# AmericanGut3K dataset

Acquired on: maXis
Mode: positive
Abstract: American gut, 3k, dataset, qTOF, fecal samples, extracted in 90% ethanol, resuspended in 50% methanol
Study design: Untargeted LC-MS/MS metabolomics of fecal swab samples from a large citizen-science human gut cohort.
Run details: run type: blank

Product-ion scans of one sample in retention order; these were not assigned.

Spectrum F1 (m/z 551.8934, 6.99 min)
81.0281 : 75.0
81.0712 : 65.9
100.0829 : 52.3
101.0956 : 61.4
105.0685 : 97.7
117.0916 : 50.0
133.0858 : 52.3
175.1321 : 45.5
244.1667 : 54.5
255.1491 : 65.9
262.9957 : 43.2
282.2678 : 50.0
291.2198 : 90.9
331.2256 : 43.2
347.9576 : 100.0
352.2731 : 61.4
370.2765 : 38.6
389.2506 : 50.0
394.2682 : 54.5
408.9051 : 79.5
479.0086 : 59.1
485.1057 : 50.0
495.2913 : 43.2
521.3235 : 47.7
531.6387 : 47.7
543.3901 : 52.3
548.8442 : 65.9
549.3625 : 61.4

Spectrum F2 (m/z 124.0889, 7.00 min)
113.9640 : 2.0
124.0865 : 100.0

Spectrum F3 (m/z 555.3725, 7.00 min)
80.9421 : 30.2
99.0823 : 69.8
115.0720 : 58.5
117.0915 : 94.3
118.0953 : 50.9
152.1142 : 43.4
155.1782 : 54.7
198.1194 : 49.0
205.1217 : 56.6
227.1990 : 39.6
231.9252 : 60.4
233.1755 : 100.0
343.2091 : 33.9
365.1069 : 35.8
407.0084 : 41.5
448.2948 : 56.6
477.1789 : 43.4
496.2254 : 39.6
503.1275 : 35.8
517.4286 : 39.6
534.3702 : 30.2
539.3159 : 33.9
553.3549 : 79.2
553.6353 : 47.2

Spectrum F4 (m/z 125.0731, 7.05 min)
98.0797 : 96.3
107.0602 : 100.0

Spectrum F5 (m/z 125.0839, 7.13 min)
107.0618 : 10.2
125.0808 : 100.0

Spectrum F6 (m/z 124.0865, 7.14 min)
83.0601 : 5.2
124.0864 : 100.0

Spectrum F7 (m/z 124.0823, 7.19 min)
83.0556 : 88.9
84.0434 : 100.0
107.0578 : 70.4

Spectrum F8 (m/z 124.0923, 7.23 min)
83.0628 : 75.0
96.0811 : 61.1
107.0659 : 100.0

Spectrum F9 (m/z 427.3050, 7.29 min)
86.0981 : 5.5
124.9747 : 5.5
143.1129 : 3.1
277.1638 : 4.4
286.9874 : 3.7
301.1350 : 4.1
313.1486 : 3.7
319.2989 : 2.9
367.2316 : 3.1
380.3186 : 3.6
391.1059 : 5.0
427.3067 : 100.0

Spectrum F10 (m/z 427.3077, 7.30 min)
147.1151 : 5.4
184.2118 : 4.8
238.0802 : 4.8
263.1765 : 7.1
283.9097 : 4.6
287.8393 : 3.5
309.3124 : 3.3
346.2253 : 4.2
383.3411 : 6.0
424.2795 : 3.1
427.3028 : 100.0

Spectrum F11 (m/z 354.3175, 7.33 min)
77.0068 : 19.9
82.8806 : 5.6
93.0378 : 7.3
95.0197 : 14.2
103.0590 : 7.8
113.0257 : 6.2
113.0871 : 8.3
120.0904 : 5.9
131.0888 : 22.3
135.1167 : 8.6
137.1027 : 6.5
149.1351 : 6.5
188.0466 : 5.6
237.1873 : 6.7
261.1811 : 8.1
261.2260 : 6.2
271.2517 : 9.4
293.2674 : 5.9
295.2809 : 6.5
301.2108 : 5.6
310.1804 : 6.2
313.2985 : 12.1
325.2058 : 8.9
331.3028 : 100.0
332.3021 : 36.0
349.2382 : 6.2
349.3205 : 6.7
354.3167 : 48.1

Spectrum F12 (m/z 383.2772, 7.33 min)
80.9482 : 6.4
107.9675 : 8.4
143.0095 : 4.6
157.0699 : 8.7
185.1298 : 7.0
261.2198 : 7.2
288.1581 : 6.7
349.2024 : 5.2
377.1542 : 5.5
380.2686 : 5.8
381.6995 : 12.5
383.2755 : 100.0

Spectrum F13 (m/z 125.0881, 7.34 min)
83.0592 : 100.0

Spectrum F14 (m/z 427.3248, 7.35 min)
125.9327 : 52.4
199.0959 : 64.3
246.1049 : 45.2
311.2893 : 73.8
321.2075 : 45.2
365.1933 : 45.2
385.2670 : 38.1
388.7886 : 42.9
425.3189 : 100.0

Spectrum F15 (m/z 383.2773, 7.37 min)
121.1005 : 7.6
145.0851 : 7.3
324.3262 : 11.3
376.7958 : 8.7
383.2739 : 100.0

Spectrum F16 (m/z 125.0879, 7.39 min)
80.0544 : 80.7
83.0601 : 100.0
107.0651 : 46.1

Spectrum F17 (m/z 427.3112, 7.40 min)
80.9500 : 41.2
98.0223 : 68.6
117.0969 : 56.9
146.9355 : 39.2
161.1114 : 47.0
165.0888 : 45.1
167.0748 : 54.9
224.0851 : 47.0
235.0535 : 45.1
265.2606 : 43.1
307.1071 : 45.1
315.1237 : 49.0
319.2971 : 35.3
343.1719 : 35.3
354.3229 : 43.1
401.1811 : 45.1
425.3155 : 100.0

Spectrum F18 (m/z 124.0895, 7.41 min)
123.0918 : 15.6
124.0383 : 8.4
124.0867 : 100.0

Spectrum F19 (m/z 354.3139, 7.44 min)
75.0251 : 17.9
77.0049 : 17.3
85.0988 : 7.3
95.0845 : 12.1
101.0431 : 7.6
103.0583 : 7.3
113.1232 : 7.3
117.0691 : 7.9
118.0721 : 7.0
135.1178 : 8.2
147.0889 : 8.2
161.1333 : 9.7
166.2160 : 8.8
172.0756 : 8.8
178.0970 : 8.5
184.0741 : 7.9
215.1403 : 9.7
239.2233 : 9.1
265.1718 : 7.3
268.2503 : 6.7
279.2399 : 9.1
310.3207 : 9.4
313.2884 : 28.5
331.3003 : 100.0
332.0894 : 7.0
332.3110 : 22.1
349.3159 : 15.1
349.9009 : 10.0

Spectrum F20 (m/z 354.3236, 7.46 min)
75.0246 : 21.3
95.0154 : 24.4
95.0846 : 6.4
131.0902 : 17.7
135.0920 : 5.9
139.1534 : 5.9
146.0997 : 7.5
147.0822 : 10.3
149.0926 : 7.5
150.1040 : 5.4
161.0738 : 5.9
173.1047 : 5.1
178.1713 : 5.7
205.1658 : 7.7
212.1058 : 5.4
221.1579 : 11.3
236.2418 : 5.4
252.2759 : 9.3
253.2908 : 5.7
254.1355 : 6.4
313.2941 : 13.6
314.2968 : 8.7
331.2997 : 100.0
331.9229 : 7.2
332.3068 : 30.1
338.3343 : 8.0
349.3135 : 12.1
354.3215 : 37.0

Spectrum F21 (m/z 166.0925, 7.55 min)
82.0234 : 7.6
84.0421 : 5.2
124.0873 : 100.0
125.0724 : 6.8
125.0827 : 7.9
131.0817 : 6.0

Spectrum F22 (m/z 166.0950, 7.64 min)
107.0608 : 17.0
124.0683 : 15.5
124.0861 : 100.0
125.0728 : 36.1
125.0862 : 30.9
148.0887 : 21.1
149.0658 : 11.9
151.0146 : 10.3

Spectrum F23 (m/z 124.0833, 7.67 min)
123.0658 : 3.9
123.0921 : 10.2
124.0385 : 6.8
124.0860 : 100.0

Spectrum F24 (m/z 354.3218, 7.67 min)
77.0054 : 27.2
93.0357 : 7.6
99.0632 : 13.6
113.0826 : 9.0
117.0746 : 26.2
118.0766 : 6.6
124.9973 : 12.6
127.0739 : 9.3
133.0985 : 7.3
149.0971 : 10.0
167.1017 : 7.3
183.2106 : 7.0
209.9016 : 6.0
215.1669 : 6.3
247.1760 : 8.6
276.2423 : 9.3
280.2326 : 5.6
295.1487 : 9.6
307.2597 : 7.0
310.1292 : 5.3
313.2899 : 20.6
314.3159 : 6.6
331.3065 : 100.0
332.3035 : 12.6
349.3135 : 27.2
352.3549 : 9.0
354.3215 : 36.5

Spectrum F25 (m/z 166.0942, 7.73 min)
83.0633 : 4.9
124.0856 : 68.6
142.9603 : 11.3
166.0973 : 100.0

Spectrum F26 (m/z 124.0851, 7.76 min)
82.0638 : 3.0
83.0609 : 8.2
84.0437 : 1.3
124.0864 : 100.0

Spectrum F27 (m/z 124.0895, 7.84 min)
83.0600 : 2.3
124.0866 : 100.0

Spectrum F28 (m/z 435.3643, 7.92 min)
85.1041 : 6.2
98.9840 : 100.0
157.0018 : 6.0
169.1891 : 5.3
197.0054 : 5.7
229.0026 : 5.3
267.1683 : 15.1
341.1961 : 6.0
389.3042 : 4.8
391.3396 : 4.8
416.2014 : 5.0
433.3125 : 12.0

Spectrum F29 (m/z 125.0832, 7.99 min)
83.0595 : 7.8
123.0848 : 10.1
125.0851 : 100.0

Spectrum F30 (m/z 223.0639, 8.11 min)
123.0989 : 37.7
146.9381 : 27.6
149.1307 : 33.3
164.9798 : 26.1
177.9566 : 33.3
182.9640 : 44.9
190.9990 : 27.6
192.0000 : 34.8
196.9750 : 85.5
198.9994 : 23.2
200.9706 : 100.0
207.0368 : 78.3
209.0115 : 78.3
210.0081 : 31.9
211.9964 : 27.6

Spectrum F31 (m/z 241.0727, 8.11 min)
85.0990 : 68.9
86.0974 : 75.5
126.9704 : 35.5
145.0999 : 42.2
223.0699 : 100.0
226.0420 : 42.2
227.0330 : 68.9

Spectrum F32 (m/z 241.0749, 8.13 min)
85.1011 : 52.3
99.0455 : 77.3
184.0615 : 68.2
184.0874 : 100.0
236.8738 : 61.4

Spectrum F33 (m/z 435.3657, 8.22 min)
98.9836 : 100.0
116.9943 : 30.4
231.0188 : 4.5
267.1682 : 19.1
283.0838 : 6.7
377.2361 : 4.7
410.2877 : 4.3
417.2358 : 5.5

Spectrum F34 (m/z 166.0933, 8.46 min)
122.0717 : 12.6
124.0882 : 100.0
126.9688 : 10.6
136.0953 : 9.2
148.0833 : 20.3
149.0897 : 13.1

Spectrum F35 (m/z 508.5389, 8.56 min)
93.0681 : 2.4
117.0900 : 5.1
160.1214 : 1.9
177.1101 : 4.2
195.0140 : 3.8
204.1548 : 4.5
237.0751 : 2.0
256.2427 : 4.9
256.2657 : 8.5
267.1748 : 2.6
274.1916 : 2.3
284.2995 : 2.4
296.0887 : 2.4
302.8197 : 1.8
340.3536 : 2.2
349.2979 : 2.3
423.8234 : 2.0
437.7256 : 3.5
465.4049 : 1.9
481.8253 : 1.8
496.3659 : 1.8
505.3222 : 1.9
506.5306 : 2.4
508.5459 : 100.0

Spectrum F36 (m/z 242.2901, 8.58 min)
85.1017 : 100.0
137.0889 : 20.0
169.1631 : 19.3

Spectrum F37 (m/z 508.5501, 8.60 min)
89.0597 : 3.4
150.0643 : 2.7
167.0676 : 2.0
183.2113 : 2.3
213.8648 : 2.2
221.0610 : 3.6
227.2015 : 2.9
256.2627 : 3.7
282.2831 : 4.7
284.2888 : 3.8
300.2324 : 2.2
430.3590 : 3.1
436.3531 : 2.0
445.2925 : 2.1
457.2246 : 1.7
457.8801 : 4.0
461.6540 : 2.4
491.4462 : 2.2
508.5478 : 100.0

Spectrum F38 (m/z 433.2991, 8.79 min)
98.9841 : 100.0
116.9925 : 5.8
137.0611 : 4.3
147.1145 : 4.0
151.0785 : 7.7
194.1360 : 5.3
197.0137 : 8.4
198.9958 : 4.8
247.0143 : 4.8
267.1742 : 6.9
359.7728 : 4.0
383.2799 : 4.1
431.3505 : 15.1

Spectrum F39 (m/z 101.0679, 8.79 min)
101.0701 : 100.0

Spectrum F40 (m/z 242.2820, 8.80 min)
85.1013 : 14.4
120.0575 : 4.0
211.1324 : 2.2
242.2839 : 100.0

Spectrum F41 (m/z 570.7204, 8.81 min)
89.0594 : 16.8
100.0756 : 8.0
121.0629 : 8.3
124.0865 : 11.0
151.0072 : 6.1
152.0147 : 7.0
157.1232 : 8.8
178.9531 : 6.1
185.1322 : 6.4
186.1213 : 14.4
215.1805 : 7.2
227.2025 : 8.3
233.1713 : 6.1
284.3057 : 10.7
293.2296 : 6.1
345.2554 : 11.5
371.2322 : 7.2
384.2509 : 8.3
390.8407 : 8.8
409.2870 : 13.4
417.2321 : 7.0
451.3177 : 6.7
531.0552 : 8.0
555.4005 : 6.7
561.1865 : 11.5
567.3095 : 7.0
568.4844 : 8.0
570.7128 : 100.0

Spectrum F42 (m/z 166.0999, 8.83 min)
83.0590 : 9.6
84.0498 : 6.6
107.0592 : 2.7
124.0850 : 40.7
125.0689 : 4.9
125.0819 : 6.1
139.1208 : 4.2
142.9642 : 5.1
148.0802 : 4.9
148.1121 : 3.5
166.0970 : 100.0

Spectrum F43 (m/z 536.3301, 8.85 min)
90.9775 : 8.2
101.0638 : 9.9
167.0688 : 7.2
179.0697 : 6.5
186.1370 : 6.5
195.1281 : 10.9
198.9061 : 11.9
253.0448 : 11.4
281.2949 : 11.4
282.2786 : 100.0
283.2796 : 20.6
298.2759 : 5.7
299.3071 : 5.7
303.0212 : 9.9
325.2296 : 6.9
327.1189 : 5.7
356.0784 : 6.7
357.3279 : 7.2
363.1713 : 13.1
365.1624 : 8.9
421.2303 : 17.1
439.2239 : 5.7
477.2922 : 39.5
495.3414 : 6.0
497.2650 : 6.0
499.2748 : 8.9
533.2554 : 6.0
533.3660 : 15.1

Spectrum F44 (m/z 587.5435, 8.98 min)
76.0752 : 7.8
81.0313 : 9.3
87.0442 : 6.4
115.0757 : 15.1
119.9993 : 7.6
152.0347 : 7.8
160.1409 : 7.3
171.0584 : 8.1
215.1417 : 10.2
233.1171 : 11.0
252.2480 : 7.0
254.1034 : 11.9
268.2255 : 8.1
291.2155 : 6.4
294.9481 : 7.0
329.1926 : 7.6
331.2151 : 10.2
371.2486 : 10.5
531.2505 : 8.7
545.3829 : 9.0
546.6519 : 8.7
558.0192 : 7.3
559.0048 : 6.4
582.7263 : 6.4
585.3981 : 7.6
585.4995 : 8.1
587.5431 : 100.0

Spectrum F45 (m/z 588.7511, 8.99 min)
81.0292 : 68.5
86.1028 : 46.3
87.0431 : 50.0
99.0803 : 42.6
105.0336 : 57.4
116.0777 : 51.9
157.1015 : 51.9
157.1257 : 79.6
168.1186 : 100.0
175.1353 : 64.8
203.1285 : 46.3
244.1686 : 46.3
247.1980 : 40.7
291.2076 : 38.9
344.8081 : 66.6
371.2390 : 98.1
408.3026 : 44.4
418.9925 : 64.8
419.7871 : 42.6
445.2816 : 50.0
447.3561 : 72.2
467.2979 : 66.6
482.2674 : 50.0
530.4794 : 42.6
543.3442 : 40.7
586.0487 : 48.1

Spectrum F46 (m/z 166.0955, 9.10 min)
83.0576 : 5.5
84.0452 : 5.6
123.0846 : 3.8
124.0873 : 71.2
125.0821 : 8.2
148.0886 : 12.5
149.0791 : 4.5
166.0969 : 100.0

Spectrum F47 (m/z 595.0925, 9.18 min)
81.0314 : 21.2
100.0863 : 18.1
108.0888 : 11.2
117.0904 : 100.0
137.1055 : 29.6
138.9577 : 11.5
175.1332 : 49.2
179.1185 : 11.2
186.0768 : 12.2
186.1236 : 45.2
196.1333 : 11.8
204.1532 : 13.4
215.1467 : 21.8
233.1764 : 15.3
244.1663 : 36.8
255.2328 : 11.5
273.1872 : 16.2
283.2659 : 12.5
291.2145 : 10.6
302.2082 : 11.2
310.3085 : 53.0
311.2882 : 18.7
313.1926 : 12.5
327.3348 : 16.8
331.7289 : 13.7
349.2659 : 11.5
563.9070 : 14.6
592.5698 : 12.5

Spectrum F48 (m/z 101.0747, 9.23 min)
83.0840 : 4.3
101.0714 : 100.0

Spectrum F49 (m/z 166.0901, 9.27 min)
124.0651 : 4.4
124.0860 : 100.0
125.0751 : 6.5
125.0902 : 8.6
148.0846 : 5.1
149.0642 : 4.6

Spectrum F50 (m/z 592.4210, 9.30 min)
81.0702 : 14.3
87.0454 : 14.7
117.0948 : 12.3
135.1041 : 8.7
155.1080 : 14.0
186.1300 : 20.3
236.2361 : 19.0
254.2738 : 12.0
264.2727 : 29.3
273.1907 : 9.3
275.8847 : 8.7
283.2618 : 13.0
292.2995 : 8.3
310.3104 : 40.0
311.2895 : 15.3
373.1087 : 10.0
382.9543 : 10.0
413.9435 : 10.3
457.2807 : 9.3
544.3541 : 8.7
558.5612 : 9.0
564.3704 : 8.7
576.5789 : 44.0
589.3699 : 28.3
590.3942 : 23.3
590.4346 : 13.7
590.5559 : 12.0
592.4228 : 100.0

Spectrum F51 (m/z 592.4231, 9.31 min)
123.0540 : 9.8
175.1318 : 21.8
177.1062 : 11.0
195.0175 : 10.4
214.1389 : 10.7
234.8371 : 10.7
236.2329 : 11.7
264.1733 : 9.8
264.2696 : 23.3
282.1961 : 9.5
282.2790 : 10.4
292.2993 : 14.5
309.3354 : 22.1
310.3106 : 22.4
311.3092 : 12.9
312.3359 : 12.9
543.3593 : 9.5
570.3335 : 12.3
576.5683 : 36.3
577.5541 : 12.3
588.8972 : 15.8
589.3594 : 12.0
589.3997 : 22.1
589.5548 : 32.5
590.0704 : 28.4
590.3572 : 15.1
590.7428 : 23.7
592.4294 : 100.0
